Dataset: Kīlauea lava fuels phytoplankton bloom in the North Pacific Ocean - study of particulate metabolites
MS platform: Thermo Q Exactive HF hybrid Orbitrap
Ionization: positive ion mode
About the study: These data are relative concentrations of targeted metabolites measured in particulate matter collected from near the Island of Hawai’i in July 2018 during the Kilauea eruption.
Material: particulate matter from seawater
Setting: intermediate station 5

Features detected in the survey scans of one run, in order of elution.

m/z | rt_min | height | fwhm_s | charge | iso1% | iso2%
94.5460 | 4.87 | 1.5e5 | 6 | - | - | -
531.8441 | 4.87 | 5.8e4 | 4 | - | - | -
307.9107 | 4.87 | 3.5e4 | 18 | - | - | -
222.6080 | 4.88 | 6.5e4 | 22 | - | - | -
172.9960 | 4.88 | 4.4e4 | 9 | - | - | -
95.0496 | 4.90 | 7.5e5 | 4 | - | - | -
141.9835 | 4.90 | 1.1e5 | 10 | - | - | -
102.0417 | 4.90 | 5.3e4 | 5 | - | - | -
105.9541 | 4.90 | 1.2e5 | 74 | - | - | -
111.0205 | 4.91 | 9.2e5 | 4 | - | - | -
134.0902 | 4.92 | 2.5e5 | 1 | - | - | -
279.2068 | 4.92 | 1.2e5 | 3 | - | - | -
157.0858 | 4.92 | 3.4e4 | 5 | - | - | -
212.1645 | 4.93 | 2.3e5 | 3 | 1 | 12 | -
94.5460 | 4.93 | 1.6e5 | 6 | - | - | -
183.1111 | 4.93 | 7.8e4 | 2 | - | - | -
111.5380 | 4.93 | 4.5e4 | 7 | - | - | -
190.9793 | 4.93 | 4.1e4 | 89 | - | - | -
189.9797 | 4.94 | 9.2e4 | 209 | - | - | -
380.0246 | 4.95 | 3.6e4 | 4 | - | - | -
226.1597 | 4.95 | 3.6e4 | 4 | - | - | -
283.0970 | 4.95 | 3.6e4 | 3 | - | - | -
160.0599 | 4.95 | 1.6e5 | 3 | 2 | 15 | -
163.5790 | 4.95 | 1.2e5 | 3 | - | - | -
292.0919 | 4.95 | 4.4e4 | 4 | - | - | -
283.0649 | 4.95 | 3.5e4 | 3 | - | - | -
151.0546 | 4.96 | 8.7e5 | 3 | 2 | 16 | -
306.0809 | 4.96 | 4.2e5 | 4 | 1 | 13 | -
265.0544 | 4.96 | 3.0e5 | 4 | - | - | -
301.1020 | 4.96 | 1.8e5 | 4 | - | - | -
317.0743 | 4.96 | 1.5e5 | 3 | - | - | -
172.0693 | 4.96 | 1.3e5 | 3 | - | - | -
151.5562 | 4.96 | 1.1e5 | 3 | 2 | 27 | -
440.1702 | 4.96 | 7.2e4 | 3 | - | - | -
198.1285 | 4.96 | 5.8e4 | 4 | - | - | -
298.0491 | 4.96 | 5.4e4 | 4 | - | - | -
152.0711 | 4.96 | 5.0e4 | 3 | - | - | -
179.5540 | 4.96 | 4.8e4 | 3 | - | - | -
281.0267 | 4.96 | 4.7e4 | 3 | - | - | -
266.0609 | 4.96 | 4.6e4 | 3 | - | - | -
